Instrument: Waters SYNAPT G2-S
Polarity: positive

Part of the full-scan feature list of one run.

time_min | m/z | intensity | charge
13.09 | 111.093 | 6.6e2 | -
13.09 | 124.076 | 3.0e2 | -
13.17 | 385.291 | 3.7e2 | -
13.17 | 137.072 | 3.7e2 | -
13.17 | 139.124 | 3.2e2 | -
13.17 | 211.094 | 3.2e2 | -
13.17 | 180.114 | 3.1e2 | -
13.17 | 313.163 | 2.5e2 | -
13.23 | 107.967 | 2.1e3 | -
13.23 | 184.890 | 2.0e3 | 1
13.23 | 243.942 | 1.7e3 | -
13.23 | 128.144 | 1.2e3 | -
13.23 | 185.115 | 9.2e2 | -
13.23 | 331.209 | 7.6e2 | -
13.23 | 355.282 | 5.7e2 | -
13.23 | 123.941 | 5.0e2 | -
13.23 | 317.136 | 4.5e2 | -
13.23 | 351.099 | 4.4e2 | -
13.23 | 182.192 | 4.2e2 | -
13.23 | 337.234 | 3.6e2 | -
13.23 | 200.863 | 3.3e2 | -
13.23 | 283.226 | 3.3e2 | -
13.23 | 139.087 | 3.2e2 | -
13.23 | 429.317 | 3.1e2 | -
13.23 | 307.189 | 2.7e2 | -
13.23 | 287.146 | 2.5e2 | -
13.23 | 259.094 | 2.5e2 | -
13.23 | 277.179 | 2.3e2 | -
13.23 | 168.114 | 2.2e2 | -
13.29 | 125.083 | 2.1e3 | -
13.29 | 362.926 | 2.1e3 | -
13.29 | 420.884 | 2.1e3 | -
13.29 | 232.897 | 1.7e3 | -
13.29 | 110.072 | 1.7e3 | -
13.29 | 354.894 | 1.1e3 | -
13.29 | 178.123 | 9.0e2 | -
13.29 | 136.113 | 8.6e2 | -
13.29 | 150.103 | 7.1e2 | -
13.29 | 162.103 | 6.2e2 | -
13.29 | 252.877 | 5.1e2 | -
13.29 | 255.123 | 5.0e2 | -
13.29 | 274.171 | 4.9e2 | -
13.29 | 136.087 | 4.6e2 | -
13.29 | 147.092 | 4.3e2 | -
13.29 | 250.175 | 3.9e2 | -
13.29 | 176.117 | 3.2e2 | -
13.29 | 214.112 | 2.4e2 | -
13.29 | 118.066 | 2.3e2 | -
13.37 | 194.118 | 2.2e3 | -
13.37 | 125.071 | 1.5e3 | -
13.37 | 231.124 | 1.5e3 | -
13.37 | 144.983 | 1.1e3 | -
13.37 | 146.981 | 6.6e2 | -
13.37 | 290.074 | 4.5e2 | -
13.42 | 112.968 | 1.8e3 | -
13.42 | 100.510 | 1.6e3 | -
13.42 | 186.923 | 1.4e3 | -
13.42 | 133.064 | 1.3e3 | -
13.42 | 218.911 | 1.2e3 | -
13.42 | 140.962 | 1.1e3 | -
13.42 | 101.965 | 1.1e3 | -
13.42 | 134.943 | 9.3e2 | -
13.42 | 274.950 | 7.7e2 | -
13.42 | 182.961 | 6.4e2 | -
13.50 | 156.891 | 1.3e3 | -
13.50 | 109.970 | 1.1e3 | -
13.50 | 105.954 | 9.4e2 | -
13.50 | 184.885 | 5.5e2 | -
13.50 | 125.964 | 5.2e2 | -
13.50 | 186.901 | 2.2e2 | -
13.56 | 122.964 | 8.5e2 | -
13.56 | 104.009 | 4.5e2 | -
13.56 | 139.963 | 3.5e2 | -
13.64 | 230.890 | 1.4e3 | -
13.64 | 115.980 | 3.5e2 | -
13.64 | 244.919 | 3.2e2 | -
13.70 | 116.975 | 1.3e3 | -
13.70 | 111.969 | 8.3e2 | -
13.70 | 160.964 | 7.5e2 | -
13.70 | 103.009 | 4.3e2 | -
13.70 | 101.986 | 4.1e2 | -
13.70 | 138.959 | 3.5e2 | -
13.75 | 141.959 | 1.9e3 | -
13.75 | 130.009 | 6.4e2 | -
13.75 | 295.837 | 4.6e2 | -
13.75 | 183.917 | 4.5e2 | -
13.75 | 112.980 | 3.6e2 | -
13.75 | 131.973 | 2.1e2 | -
13.83 | 213.921 | 5.4e2 | -
13.83 | 127.978 | 4.0e2 | -
13.83 | 201.926 | 3.2e2 | -
13.83 | 270.917 | 3.1e2 | -
13.83 | 326.866 | 2.6e2 | -
13.83 | 221.398 | 2.2e2 | -
13.83 | 284.849 | 2.0e2 | -
13.83 | 142.930 | 1.9e2 | -
13.89 | 279.864 | 1.7e3 | -
13.89 | 172.977 | 9.1e2 | -
13.89 | 192.921 | 7.9e2 | -
13.89 | 197.910 | 5.9e2 | -
13.89 | 234.863 | 5.6e2 | -
13.89 | 392.816 | 5.5e2 | -
13.89 | 411.757 | 5.3e2 | -
13.89 | 135.992 | 5.2e2 | -
13.89 | 131.962 | 4.9e2 | -
13.89 | 335.861 | 4.1e2 | -
13.89 | 246.864 | 4.0e2 | -
13.89 | 255.944 | 4.0e2 | -
13.89 | 322.889 | 3.6e2 | -
13.89 | 110.962 | 3.5e2 | -
13.89 | 213.889 | 3.5e2 | -
13.89 | 156.974 | 3.0e2 | -
13.89 | 220.113 | 2.9e2 | -
13.89 | 284.901 | 2.6e2 | -
13.89 | 241.884 | 2.5e2 | -
13.89 | 145.931 | 2.2e2 | -
13.89 | 277.871 | 2.1e2 | -
13.89 | 198.931 | 1.5e2 | -
13.97 | 196.911 | 8.2e2 | -
13.97 | 222.959 | 7.2e2 | -
13.97 | 124.957 | 6.8e2 | -
13.97 | 219.898 | 6.8e2 | -
13.97 | 275.890 | 6.4e2 | -
13.97 | 389.814 | 5.8e2 | -
13.97 | 173.931 | 4.7e2 | -
13.97 | 385.839 | 4.4e2 | -
13.97 | 218.866 | 3.7e2 | -
13.97 | 244.916 | 2.7e2 | -
13.97 | 172.862 | 2.6e2 | -
13.97 | 331.828 | 2.4e2 | -
13.97 | 231.891 | 1.8e2 | -
13.97 | 389.879 | 1.5e2 | -
14.02 | 188.938 | 7.6e2 | -
14.02 | 303.881 | 3.3e2 | -
14.02 | 129.982 | 3.2e2 | -
14.02 | 128.972 | 2.6e2 | -
14.02 | 358.842 | 2.5e2 | -
14.02 | 234.943 | 2.3e2 | -
14.02 | 379.824 | 2.0e2 | -
14.10 | 263.871 | 4.0e2 | -
14.10 | 273.891 | 3.6e2 | -
14.10 | 238.935 | 3.5e2 | -
14.10 | 260.888 | 2.2e2 | -
14.10 | 359.838 | 1.9e2 | -
14.10 | 280.871 | 1.6e2 | -
14.16 | 251.905 | 5.4e2 | -
14.16 | 296.906 | 2.7e2 | -
14.16 | 339.898 | 2.6e2 | -
14.16 | 348.887 | 2.2e2 | -
14.16 | 127.975 | 2.0e2 | -
14.16 | 274.888 | 1.8e2 | -
14.16 | 185.883 | 1.6e2 | -
14.21 | 191.933 | 1.0e3 | -
14.21 | 445.807 | 3.7e2 | -
14.21 | 157.897 | 2.9e2 | -
14.29 | 305.925 | 2.6e2 | -
14.29 | 355.846 | 1.7e2 | -
14.35 | 193.948 | 3.1e2 | -
14.35 | 244.911 | 2.2e2 | -
14.48 | 371.868 | 2.5e2 | -
14.48 | 116.928 | 1.1e2 | -
14.56 | 193.942 | 2.9e2 | -
14.56 | 204.948 | 2.5e2 | -
14.56 | 270.888 | 2.0e2 | -
